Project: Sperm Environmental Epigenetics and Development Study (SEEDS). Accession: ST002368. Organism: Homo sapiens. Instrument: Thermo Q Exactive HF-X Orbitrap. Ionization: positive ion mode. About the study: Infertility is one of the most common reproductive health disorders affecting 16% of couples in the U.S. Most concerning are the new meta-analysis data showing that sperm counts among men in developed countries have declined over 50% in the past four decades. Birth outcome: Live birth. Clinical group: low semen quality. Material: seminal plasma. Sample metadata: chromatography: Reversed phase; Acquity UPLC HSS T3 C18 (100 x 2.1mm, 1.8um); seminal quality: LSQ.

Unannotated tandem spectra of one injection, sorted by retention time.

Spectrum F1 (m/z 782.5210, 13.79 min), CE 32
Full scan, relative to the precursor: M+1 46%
<peaks>
86.0961 → 3
129.0712 → 3
159.0812 → 3
165.0788 → 4
208.1332 → 3
215.1423 → 4
220.1343 → 4
222.1471 → 5
281.1915 → 4
299.1995 → 7
302.2131 → 5
348.2180 → 18
430.2913 → 5
446.2851 → 6
448.3059 → 100
450.3232 → 4
764.5138 → 24
782.5190 → 45
</peaks>

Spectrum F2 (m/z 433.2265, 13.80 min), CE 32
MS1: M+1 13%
<peaks>
103.1362 → 2
193.0536 → 3
275.0975 → 5
293.1053 → 6
383.1868 → 19
401.2004 → 100
419.2125 → 45
</peaks>

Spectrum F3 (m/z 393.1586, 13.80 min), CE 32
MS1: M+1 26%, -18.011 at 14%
<peaks>
69.0708 → 12
78.0492 → 9
84.9595 → 95
88.0766 → 12
105.0338 → 14
121.0292 → 24
149.0241 → 13
149.0353 → 13
149.0603 → 100
150.0285 → 12
241.0473 → 12
270.2777 → 64
271.2840 → 12
317.1429 → 17
333.1375 → 16
335.1552 → 40
337.0996 → 23
375.1508 → 75
</peaks>

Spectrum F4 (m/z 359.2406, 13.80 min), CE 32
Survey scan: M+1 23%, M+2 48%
<peaks>
82.9460 → 2
158.0881 → 1
229.0910 → 3
247.1037 → 5
265.1137 → 6
279.0939 → 4
297.1031 → 3
327.1306 → 2
341.2104 → 2
345.1356 → 10
359.2370 → 100
</peaks>

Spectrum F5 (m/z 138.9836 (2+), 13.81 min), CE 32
<peaks>
57.5711 → 82
58.7107 → 87
221.9917 → 100
</peaks>

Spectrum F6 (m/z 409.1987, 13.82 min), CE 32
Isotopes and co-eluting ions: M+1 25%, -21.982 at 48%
<peaks>
365.2039 → 1
409.1988 → 100
</peaks>

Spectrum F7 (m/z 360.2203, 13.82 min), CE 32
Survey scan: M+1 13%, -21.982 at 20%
<peaks>
132.0105 → 18
133.9391 → 6
240.1785 → 6
286.1819 → 26
298.3100 → 18
314.2141 → 27
346.1385 → 8
360.2253 → 100
</peaks>

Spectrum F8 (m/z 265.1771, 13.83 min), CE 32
<peaks>
57.0706 → 7
72.9376 → 8
84.9601 → 20
95.0857 → 8
96.9389 → 7
146.9750 → 14
202.9847 → 24
205.0024 → 7
208.8878 → 8
220.9484 → 12
220.9908 → 31
227.9545 → 25
232.9314 → 9
232.9982 → 13
234.9618 → 8
237.9106 → 10
251.0057 → 14
265.1740 → 100
</peaks>

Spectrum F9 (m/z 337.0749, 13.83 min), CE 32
<peaks>
190.8732 → 2
201.8661 → 2
202.8723 → 6
208.8829 → 3
218.8675 → 11
220.8849 → 6
234.8962 → 2
258.8599 → 2
287.1323 → 6
290.9588 → 3
291.1052 → 2
301.2160 → 2
305.1438 → 9
308.9009 → 3
308.9699 → 4
319.2217 → 2
322.9111 → 2
337.0747 → 100
</peaks>

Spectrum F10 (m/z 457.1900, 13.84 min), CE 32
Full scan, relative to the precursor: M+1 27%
<peaks>
56.9653 → 3
81.0696 → 2
84.0807 → 4
153.0221 → 3
171.0330 → 5
273.1169 → 3
291.1277 → 3
363.1577 → 2
381.1751 → 15
397.1694 → 2
399.1831 → 20
425.1633 → 58
430.2947 → 4
443.1746 → 100
447.2993 → 3
447.8028 → 4
448.3096 → 7
457.1888 → 8
</peaks>

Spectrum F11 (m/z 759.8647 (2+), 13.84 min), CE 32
<peaks>
397.9121 → 8
405.8810 → 9
435.9336 → 9
437.9267 → 9
439.9162 → 33
450.3284 → 8
451.3317 → 14
453.9320 → 10
584.9092 → 10
596.9012 → 19
598.8914 → 100
599.8904 → 28
612.8995 → 8
723.4611 → 21
741.4850 → 99
742.4606 → 16
757.8760 → 22
920.8611 → 9
</peaks>

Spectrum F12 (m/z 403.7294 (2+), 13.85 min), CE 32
<peaks>
81.0701 → 9
83.0857 → 18
196.1702 → 12
221.1794 → 12
271.9606 → 8
302.7855 → 20
344.6797 → 37
345.1811 → 18
372.1445 → 11
385.2029 → 17
394.7252 → 100
395.2244 → 34
403.7297 → 44
640.0906 → 8
</peaks>

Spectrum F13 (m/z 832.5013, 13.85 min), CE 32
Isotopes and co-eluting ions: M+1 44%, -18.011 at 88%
<peaks>
80.9471 → 9
121.0644 → 8
173.1314 → 8
241.2343 → 8
380.4017 → 9
498.2801 → 28
643.3982 → 10
814.4695 → 29
832.4991 → 100
</peaks>

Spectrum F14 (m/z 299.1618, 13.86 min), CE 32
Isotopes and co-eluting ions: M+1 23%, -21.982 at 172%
<peaks>
73.0482 → 23
84.9603 → 45
91.0555 → 22
133.0653 → 26
145.0645 → 40
159.0811 → 52
169.1040 → 26
215.1447 → 100
255.8617 → 63
271.8589 → 33
281.0555 → 32
281.1907 → 52
283.0484 → 35
285.0279 → 60
285.1383 → 37
285.8627 → 41
</peaks>

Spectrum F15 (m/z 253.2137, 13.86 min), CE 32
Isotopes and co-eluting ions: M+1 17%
<peaks>
84.9599 → 1
98.9840 → 1
141.0546 → 1
163.0070 → 1
175.0053 → 1
179.1076 → 1
197.1176 → 3
238.9463 → 1
253.2140 → 100
</peaks>

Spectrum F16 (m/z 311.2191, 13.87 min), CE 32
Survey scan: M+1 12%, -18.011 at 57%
<peaks>
80.9477 → 3
82.9447 → 1
84.9600 → 2
96.9384 → 1
107.0525 → 1
176.9858 → 1
218.8691 → 1
225.0468 → 1
284.8847 → 1
311.2220 → 100
</peaks>

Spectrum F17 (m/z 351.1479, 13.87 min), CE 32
<peaks>
73.0649 → 7
84.9598 → 64
139.0169 → 5
201.8660 → 8
202.8729 → 36
203.8853 → 5
218.8682 → 32
219.8734 → 6
220.8849 → 39
258.8647 → 5
272.9821 → 7
274.9790 → 11
304.9418 → 36
319.1248 → 15
322.9586 → 45
333.1848 → 9
336.9384 → 6
337.1315 → 100
</peaks>

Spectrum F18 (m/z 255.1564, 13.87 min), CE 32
<peaks>
80.9482 → 11
84.9598 → 100
139.0737 → 12
146.9791 → 11
164.9892 → 21
183.0007 → 12
186.9374 → 11
190.9702 → 12
194.9997 → 26
196.9574 → 19
208.9793 → 40
213.0099 → 52
222.9947 → 51
226.9832 → 29
231.0209 → 11
240.9395 → 13
241.0060 → 41
255.1587 → 27
</peaks>

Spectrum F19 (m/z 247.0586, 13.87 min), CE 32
<peaks>
84.9599 → 18
158.9291 → 11
171.0069 → 37
184.9129 → 13
189.0167 → 41
200.9040 → 7
200.9470 → 12
201.0150 → 45
203.0335 → 31
205.0078 → 10
214.9178 → 13
215.0276 → 26
215.0904 → 9
218.9576 → 7
218.9793 → 8
219.0268 → 95
232.9273 → 30
233.0430 → 100
</peaks>

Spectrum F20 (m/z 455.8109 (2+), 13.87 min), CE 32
<peaks>
69.0699 → 33
84.0807 → 64
86.0969 → 43
99.0804 → 43
203.8811 → 97
302.7919 → 49
308.9330 → 45
393.8518 → 57
411.8667 → 93
438.2910 → 80
441.9081 → 100
446.2883 → 65
446.7965 → 90
447.2951 → 60
448.3085 → 54
463.3207 → 47
631.5574 → 33
745.5367 → 33
</peaks>

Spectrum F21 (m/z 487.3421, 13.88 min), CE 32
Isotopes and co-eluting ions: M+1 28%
<peaks>
56.2600 → 20
72.9517 → 20
80.9479 → 28
225.5033 → 25
487.3491 → 100
</peaks>

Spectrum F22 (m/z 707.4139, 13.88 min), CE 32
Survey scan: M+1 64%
<peaks>
302.7723 → 9
349.4294 → 6
689.3978 → 18
707.4119 → 100
</peaks>

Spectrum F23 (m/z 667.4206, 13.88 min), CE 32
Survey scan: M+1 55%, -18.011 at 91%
<peaks>
80.9482 → 68
131.9153 → 57
218.1402 → 56
266.3186 → 52
299.2030 → 98
302.7908 → 55
315.1968 → 59
419.9641 → 55
613.3790 → 82
631.3977 → 90
649.4022 → 100
667.4243 → 91
</peaks>

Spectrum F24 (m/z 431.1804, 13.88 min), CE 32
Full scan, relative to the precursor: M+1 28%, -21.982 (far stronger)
<peaks>
412.7773 → 75
413.2708 → 100
422.2776 → 92
</peaks>

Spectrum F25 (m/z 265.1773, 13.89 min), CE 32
<peaks>
72.9378 → 22
84.9600 → 61
95.0857 → 32
96.9375 → 28
128.9629 → 22
146.9744 → 61
176.8998 → 25
202.9839 → 51
206.8666 → 42
208.8831 → 34
220.9519 → 21
220.9932 → 100
227.9535 → 82
232.9970 → 66
234.9590 → 32
236.9559 → 42
237.9123 → 25
251.0117 → 33
</peaks>

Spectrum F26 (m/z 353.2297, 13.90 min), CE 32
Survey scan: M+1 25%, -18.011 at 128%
<peaks>
73.0650 → 71
84.9606 → 64
307.7908 → 70
324.9722 → 62
339.1473 → 100
</peaks>

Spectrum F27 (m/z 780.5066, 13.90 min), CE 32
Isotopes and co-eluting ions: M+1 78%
<peaks>
54.9760 → 4
131.0871 → 5
145.0999 → 4
155.0841 → 5
215.1426 → 5
222.1476 → 4
263.1227 → 4
299.2007 → 4
302.7749 → 4
319.1761 → 4
430.2923 → 4
446.2592 → 100
446.4242 → 5
446.4547 → 3
448.3041 → 13
744.4513 → 5
762.4924 → 29
780.5048 → 77
</peaks>

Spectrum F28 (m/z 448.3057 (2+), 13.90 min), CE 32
<peaks>
80.9480 → 3
81.0700 → 5
86.0971 → 3
89.3858 → 3
119.3184 → 3
222.1481 → 3
348.2232 → 5
384.2976 → 3
402.3018 → 4
407.2866 → 3
407.7968 → 4
416.8091 → 3
425.3035 → 5
430.2943 → 5
438.7966 → 4
439.3051 → 10
439.7970 → 7
448.3079 → 100
</peaks>

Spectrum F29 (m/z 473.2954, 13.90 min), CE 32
<peaks>
80.9484 → 20
81.0701 → 16
84.0801 → 21
123.0447 → 20
152.8163 → 15
165.0523 → 18
432.2772 → 19
455.2774 → 17
464.2943 → 44
473.2993 → 100
</peaks>

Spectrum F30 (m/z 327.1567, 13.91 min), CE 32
<peaks>
80.9478 → 7
98.9843 → 100
131.0002 → 4
174.9923 → 30
233.0326 → 4
250.9997 → 4
280.9530 → 3
313.2075 → 6
327.1611 → 65
</peaks>

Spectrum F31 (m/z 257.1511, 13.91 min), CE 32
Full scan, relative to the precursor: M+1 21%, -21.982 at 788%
<peaks>
80.9482 → 39
81.0696 → 13
82.9452 → 13
84.9601 → 70
140.9052 → 13
168.9269 → 12
179.0024 → 14
186.9360 → 19
187.9363 → 17
196.9577 → 25
197.0106 → 17
197.9209 → 15
197.9587 → 29
204.9415 → 12
210.9415 → 19
216.9149 → 14
242.9323 → 100
243.0983 → 14
</peaks>

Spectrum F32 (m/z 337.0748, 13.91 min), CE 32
<peaks>
51.9403 → 2
139.0729 → 2
190.8752 → 3
201.8669 → 3
202.8736 → 7
208.8821 → 3
218.8675 → 13
219.8761 → 2
220.8836 → 8
230.8662 → 2
258.8641 → 2
290.9638 → 5
301.2208 → 2
308.8977 → 3
308.9719 → 4
319.2209 → 3
322.9197 → 2
337.0751 → 100
</peaks>

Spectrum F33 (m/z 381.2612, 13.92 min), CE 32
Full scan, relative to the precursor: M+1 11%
<peaks>
80.9479 → 2
171.0626 → 21
171.0927 → 2
173.0802 → 4
280.6880 → 2
349.1689 → 2
381.2666 → 100
</peaks>

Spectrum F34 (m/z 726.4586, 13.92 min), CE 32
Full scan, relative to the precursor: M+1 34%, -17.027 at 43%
<peaks>
178.2103 → 8
199.2246 → 7
270.2173 → 7
278.1436 → 10
292.1541 → 10
374.2394 → 11
392.2421 → 55
418.2592 → 13
420.2751 → 14
613.9639 → 8
708.4323 → 28
726.4554 → 100
</peaks>

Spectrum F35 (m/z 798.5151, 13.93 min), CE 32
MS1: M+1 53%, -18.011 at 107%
<peaks>
163.2109 → 5
189.7730 → 6
212.8299 → 5
302.7871 → 12
315.1942 → 6
464.3045 → 11
780.4920 → 20
798.5110 → 100
</peaks>

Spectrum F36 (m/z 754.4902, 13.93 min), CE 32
<peaks>
149.0650 → 5
222.1492 → 9
374.2637 → 9
402.2659 → 14
420.2733 → 100
448.3093 → 15
487.0420 → 6
736.4712 → 41
754.4872 → 81
</peaks>

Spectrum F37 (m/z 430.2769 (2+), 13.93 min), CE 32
<peaks>
225.8308 → 44
229.4399 → 42
302.7410 → 48
302.8101 → 92
421.2665 → 100
</peaks>

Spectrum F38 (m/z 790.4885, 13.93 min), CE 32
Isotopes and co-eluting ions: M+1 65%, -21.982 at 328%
<peaks>
163.2060 → 13
184.0738 → 47
357.2049 → 36
375.9799 → 17
456.2713 → 47
482.2867 → 56
772.4745 → 37
790.4912 → 100
</peaks>

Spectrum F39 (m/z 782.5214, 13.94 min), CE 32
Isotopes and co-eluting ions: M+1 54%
<peaks>
131.0861 → 3
159.0815 → 3
165.0778 → 4
176.1437 → 3
208.1333 → 3
215.1437 → 7
222.1492 → 8
234.1496 → 5
281.1904 → 4
299.2014 → 10
302.2092 → 5
348.2169 → 14
402.3036 → 7
430.2943 → 7
446.2888 → 7
448.3055 → 100
764.5097 → 53
782.5190 → 45
</peaks>

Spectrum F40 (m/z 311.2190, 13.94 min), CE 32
<peaks>
80.9474 → 1
81.0701 → 1
82.9460 → 1
84.9598 → 3
96.9374 → 2
176.9852 → 1
206.8685 → 1
208.8830 → 1
218.8714 → 2
225.0434 → 2
282.8417 → 2
293.2118 → 6
296.9147 → 2
311.2207 → 100
</peaks>

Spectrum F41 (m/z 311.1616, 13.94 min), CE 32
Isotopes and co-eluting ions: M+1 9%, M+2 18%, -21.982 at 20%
<peaks>
73.0460 → 2
80.9480 → 5
82.9449 → 3
84.9600 → 6
91.0564 → 3
208.8858 → 2
218.8698 → 2
225.0439 → 5
284.8781 → 3
293.2122 → 8
296.9239 → 2
311.1597 → 100
</peaks>

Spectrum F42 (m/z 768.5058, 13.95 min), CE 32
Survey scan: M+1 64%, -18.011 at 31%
<peaks>
107.0730 → 3
159.0814 → 3
162.1280 → 6
194.1176 → 3
207.1239 → 6
208.1339 → 3
215.1439 → 3
233.1421 → 3
281.1900 → 2
288.1955 → 8
299.2003 → 5
334.2011 → 21
416.2789 → 6
434.2901 → 100
750.4924 → 6
768.5058 → 18
</peaks>

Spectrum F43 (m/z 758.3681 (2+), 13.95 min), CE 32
<peaks>
405.8777 → 17
406.2047 → 34
424.2171 → 37
435.9231 → 16
439.9180 → 39
448.3088 → 17
449.3105 → 24
453.9351 → 16
584.9077 → 15
594.9030 → 18
596.9006 → 34
598.8915 → 100
599.8942 → 31
612.9035 → 22
722.4296 → 13
739.4981 → 97
740.4947 → 48
916.8468 → 25
</peaks>

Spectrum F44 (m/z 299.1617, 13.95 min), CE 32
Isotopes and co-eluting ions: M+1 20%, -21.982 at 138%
<peaks>
91.0552 → 35
133.0654 → 40
147.0823 → 43
159.0827 → 67
197.8907 → 30
203.1425 → 33
215.1447 → 100
252.9029 → 29
253.8521 → 30
254.8441 → 33
255.8607 → 30
270.8175 → 44
271.8604 → 49
272.8622 → 33
281.0522 → 51
281.1930 → 81
283.0463 → 39
285.0297 → 65
</peaks>

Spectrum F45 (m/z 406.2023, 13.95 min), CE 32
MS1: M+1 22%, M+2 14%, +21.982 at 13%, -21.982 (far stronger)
<peaks>
80.9477 → 13
285.1852 → 21
388.2245 → 20
392.1797 → 13
406.1971 → 100
</peaks>

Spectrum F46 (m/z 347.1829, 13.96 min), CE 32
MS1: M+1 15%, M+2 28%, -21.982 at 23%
<peaks>
71.0854 → 6
80.9481 → 7
134.0625 → 5
187.1490 → 7
191.1412 → 6
206.9301 → 7
233.0724 → 16
233.1516 → 12
257.2381 → 7
301.2532 → 7
302.7926 → 7
319.2658 → 12
329.2473 → 49
347.1795 → 100
</peaks>

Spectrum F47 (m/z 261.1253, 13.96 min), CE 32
<peaks>
53.0510 → 1
84.9600 → 2
102.0248 → 1
113.9481 → 1
135.0143 → 3
153.0240 → 2
168.9234 → 1
169.9241 → 1
186.9306 → 1
201.0434 → 2
204.9377 → 1
214.9224 → 1
214.9665 → 1
220.8811 → 1
232.9706 → 1
233.1101 → 1
247.0492 → 1
261.1284 → 100
</peaks>

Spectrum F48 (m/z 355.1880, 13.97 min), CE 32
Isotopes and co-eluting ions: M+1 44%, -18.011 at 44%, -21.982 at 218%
<peaks>
58.9961 → 3
80.9478 → 4
289.0530 → 4
309.0855 → 4
323.0943 → 5
341.2387 → 7
345.1163 → 11
355.1841 → 100
</peaks>

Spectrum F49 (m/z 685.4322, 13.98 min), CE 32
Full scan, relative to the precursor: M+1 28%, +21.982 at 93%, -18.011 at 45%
<peaks>
81.0699 → 55
99.0809 → 46
155.0840 → 44
214.9562 → 55
581.0767 → 48
631.3940 → 81
649.3999 → 100
667.4135 → 57
</peaks>

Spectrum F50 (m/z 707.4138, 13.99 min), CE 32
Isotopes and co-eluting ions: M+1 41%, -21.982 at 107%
<peaks>
400.7051 → 3
639.0555 → 3
689.4053 → 7
707.4144 → 100
</peaks>

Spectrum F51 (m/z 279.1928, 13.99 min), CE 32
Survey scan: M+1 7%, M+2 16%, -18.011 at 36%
<peaks>
57.0704 → 4
71.0859 → 5
80.9480 → 3
84.9602 → 7
95.0854 → 3
149.0235 → 100
149.0508 → 4
167.0355 → 5
205.0024 → 5
217.0022 → 7
232.9256 → 8
233.0683 → 6
235.0112 → 8
235.8950 → 3
247.0134 → 6
264.8737 → 3
265.0247 → 5
279.1950 → 57
</peaks>

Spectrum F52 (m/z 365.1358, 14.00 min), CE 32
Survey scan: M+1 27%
<peaks>
77.0924 → 2
80.9477 → 4
99.0808 → 2
202.8720 → 10
218.8680 → 19
220.8826 → 6
318.9182 → 5
329.2462 → 8
336.9330 → 27
347.2581 → 6
365.1342 → 100
</peaks>

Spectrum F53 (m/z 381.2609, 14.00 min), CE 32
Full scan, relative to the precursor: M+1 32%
<peaks>
80.9480 → 1
171.0629 → 20
173.0803 → 4
222.9916 → 3
229.1122 → 1
241.0023 → 1
247.1198 → 1
309.1366 → 1
335.1153 → 7
353.1300 → 4
381.2641 → 100
</peaks>

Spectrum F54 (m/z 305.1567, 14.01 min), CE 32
<peaks>
51.9400 → 8
67.9352 → 13
84.9371 → 4
201.8655 → 15
202.8737 → 33
203.8774 → 8
216.8883 → 4
217.8593 → 5
218.8685 → 48
219.8733 → 15
220.8841 → 49
221.8850 → 5
230.8659 → 5
234.8978 → 8
242.9026 → 6
276.8511 → 4
290.9600 → 13
305.1569 → 100
</peaks>

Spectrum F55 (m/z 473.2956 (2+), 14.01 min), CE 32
<peaks>
84.0817 → 6
102.0495 → 6
107.0495 → 13
119.0492 → 10
123.0434 → 16
133.6787 → 7
147.0441 → 12
165.0554 → 14
432.7923 → 8
455.2897 → 10
464.2911 → 25
464.7837 → 18
473.2975 → 100
</peaks>

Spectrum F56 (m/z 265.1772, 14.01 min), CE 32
<peaks>
72.9371 → 38
84.9601 → 57
96.9374 → 41
146.9754 → 58
153.0742 → 27
188.9698 → 47
190.8727 → 29
202.9868 → 75
206.8692 → 44
208.8861 → 42
220.9962 → 100
224.8796 → 44
227.9522 → 79
232.9989 → 72
234.9604 → 39
236.9577 → 36
237.9075 → 42
251.0091 → 74
</peaks>

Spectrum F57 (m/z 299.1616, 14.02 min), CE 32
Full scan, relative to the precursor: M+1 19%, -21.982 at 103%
<peaks>
84.9607 → 7
95.0868 → 5
105.0698 → 6
159.0802 → 6
173.0979 → 10
203.1434 → 9
211.1149 → 5
215.1446 → 18
235.0683 → 8
253.8520 → 7
255.8617 → 5
263.1827 → 6
271.8600 → 7
281.1930 → 23
283.0495 → 6
285.0283 → 19
285.8622 → 9
299.1656 → 100
</peaks>

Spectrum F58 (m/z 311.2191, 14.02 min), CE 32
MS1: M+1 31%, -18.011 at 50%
<peaks>
73.0470 → 1
74.8888 → 1
80.9479 → 2
84.9592 → 2
96.9381 → 1
146.9729 → 1
176.9828 → 1
190.8755 → 1
208.8833 → 2
218.8683 → 2
225.0418 → 2
279.2294 → 1
284.8810 → 1
293.2079 → 1
296.9153 → 2
299.8562 → 1
311.2197 → 100
</peaks>

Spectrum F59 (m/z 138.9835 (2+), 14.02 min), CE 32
<peaks>
78.2655 → 91
91.7234 → 97
119.1901 → 100
</peaks>

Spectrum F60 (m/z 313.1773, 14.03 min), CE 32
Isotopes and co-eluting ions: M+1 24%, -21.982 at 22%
<peaks>
57.0702 → 1
80.9483 → 1
85.1010 → 1
91.0540 → 7
144.9972 → 1
149.0234 → 3
202.8734 → 1
220.8824 → 1
265.0208 → 1
277.0946 → 1
281.0536 → 4
283.0312 → 2
296.9542 → 2
297.0432 → 1
299.0621 → 17
299.1334 → 2
300.0631 → 1
313.1759 → 100
</peaks>

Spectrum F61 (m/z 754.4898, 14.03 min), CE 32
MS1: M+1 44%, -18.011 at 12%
<peaks>
117.0695 → 4
151.1124 → 6
165.0782 → 4
176.1431 → 5
222.1458 → 6
243.1711 → 4
271.1670 → 4
302.2115 → 7
348.2188 → 19
402.2868 → 5
418.2552 → 10
420.2727 → 12
439.9103 → 6
448.3068 → 100
736.4705 → 20
754.4868 → 53
</peaks>

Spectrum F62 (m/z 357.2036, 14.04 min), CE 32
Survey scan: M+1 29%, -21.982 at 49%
<peaks>
64.0584 → 1
191.0842 → 1
202.8764 → 1
218.8697 → 1
220.8829 → 2
267.0309 → 3
290.9599 → 1
296.9532 → 1
308.9763 → 2
325.1490 → 1
329.8957 → 1
357.2039 → 100
</peaks>

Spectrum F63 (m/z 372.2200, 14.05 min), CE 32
<peaks>
52.8980 → 18
80.9482 → 20
93.0694 → 20
121.1020 → 20
122.0268 → 48
132.0117 → 31
191.1797 → 40
251.2020 → 21
283.2649 → 51
312.2013 → 40
326.2159 → 36
372.2233 → 100
</peaks>

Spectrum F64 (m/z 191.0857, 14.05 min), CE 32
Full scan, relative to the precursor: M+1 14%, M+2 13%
<peaks>
83.9297 → 1
126.9265 → 3
127.9557 → 1
144.9365 → 2
145.9667 → 2
163.9762 → 1
165.0697 → 1
189.0704 → 1
191.0855 → 100
</peaks>

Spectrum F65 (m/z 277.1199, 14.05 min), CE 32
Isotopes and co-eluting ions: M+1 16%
<peaks>
57.0701 → 8
72.9367 → 10
84.9600 → 9
90.9476 → 4
179.1081 → 14
190.8728 → 10
208.8841 → 18
218.8679 → 4
219.1386 → 5
224.8786 → 5
230.9205 → 4
233.0676 → 4
235.1693 → 100
235.2231 → 5
236.8775 → 4
248.9315 → 6
262.9310 → 5
277.1188 → 65
</peaks>

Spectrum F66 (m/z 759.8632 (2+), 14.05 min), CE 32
<peaks>
291.8032 → 7
397.9025 → 8
405.8759 → 13
406.2060 → 7
424.2127 → 6
435.9166 → 9
439.9156 → 44
440.9177 → 10
453.9273 → 10
584.9085 → 9
596.8988 → 9
598.8919 → 100
599.8953 → 32
600.8927 → 11
612.8959 → 8
742.4382 → 7
757.8671 → 24
920.8310 → 10
</peaks>

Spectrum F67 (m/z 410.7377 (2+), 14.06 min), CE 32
<peaks>
66.6201 → 4
86.0975 → 5
95.0243 → 4
116.1746 → 4
162.5282 → 3
224.6508 → 4
351.6874 → 13
352.1870 → 9
373.1682 → 9
401.2261 → 4
401.7317 → 46
402.2299 → 11
410.7382 → 100
448.3068 → 11
652.3129 → 5
777.0464 → 5
</peaks>

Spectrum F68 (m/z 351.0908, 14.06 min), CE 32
<peaks>
67.9352 → 8
80.9479 → 8
84.9598 → 7
139.0145 → 7
201.8619 → 6
202.8734 → 44
218.8687 → 48
219.8764 → 8
220.8832 → 55
234.9036 → 6
272.9798 → 7
274.9839 → 12
304.9430 → 45
319.2250 → 7
322.9574 → 59
336.9353 → 12
337.1318 → 9
351.0910 → 100
</peaks>

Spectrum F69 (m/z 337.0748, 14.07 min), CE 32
<peaks>
190.8735 → 4
202.8733 → 9
203.8802 → 3
208.8860 → 5
209.1154 → 5
218.8669 → 18
219.8768 → 3
220.8835 → 13
230.8697 → 3
258.8651 → 3
290.9643 → 7
300.2066 → 2
301.2164 → 3
308.9019 → 5
308.9779 → 8
318.2192 → 3
322.9304 → 5
337.0775 → 100
</peaks>

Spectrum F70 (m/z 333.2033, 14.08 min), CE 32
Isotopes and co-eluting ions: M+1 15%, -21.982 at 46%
<peaks>
84.9599 → 1
202.8718 → 1
218.8687 → 2
219.8673 → 1
220.8849 → 1
277.1068 → 1
301.1612 → 1
315.1949 → 1
333.2047 → 100
</peaks>

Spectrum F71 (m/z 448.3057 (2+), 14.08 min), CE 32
<peaks>
69.0701 → 3
80.9472 → 3
81.0696 → 3
84.0803 → 5
86.0966 → 5
132.1028 → 3
248.1628 → 3
316.4715 → 3
407.2953 → 5
407.7986 → 3
416.2940 → 10
416.7993 → 4
425.2977 → 3
430.2969 → 8
430.7968 → 3
439.2996 → 20
439.8034 → 13
448.3092 → 100
</peaks>

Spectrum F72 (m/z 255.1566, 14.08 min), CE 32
<peaks>
80.9478 → 14
84.9598 → 100
139.0723 → 18
146.9788 → 12
164.9888 → 26
168.9249 → 9
183.0001 → 12
186.9364 → 9
190.9687 → 16
194.9994 → 26
196.9563 → 17
208.9782 → 42
213.0109 → 55
222.9947 → 60
226.9825 → 30
231.0208 → 11
240.9401 → 11
241.0049 → 43
</peaks>

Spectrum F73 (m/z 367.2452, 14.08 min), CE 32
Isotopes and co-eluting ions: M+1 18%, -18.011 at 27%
<peaks>
80.9480 → 5
137.1337 → 2
227.8491 → 2
277.8830 → 2
335.2191 → 4
367.2473 → 100
</peaks>

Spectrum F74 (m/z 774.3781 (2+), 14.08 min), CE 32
<peaks>
360.2534 → 18
439.9171 → 55
440.2168 → 16
440.9141 → 17
453.9253 → 17
584.9067 → 23
585.9019 → 19
596.8966 → 22
598.8930 → 100
599.8923 → 51
600.8878 → 15
612.8891 → 16
756.4463 → 48
757.8684 → 31
758.8757 → 28
916.8364 → 21
917.8431 → 25
918.8284 → 16
</peaks>
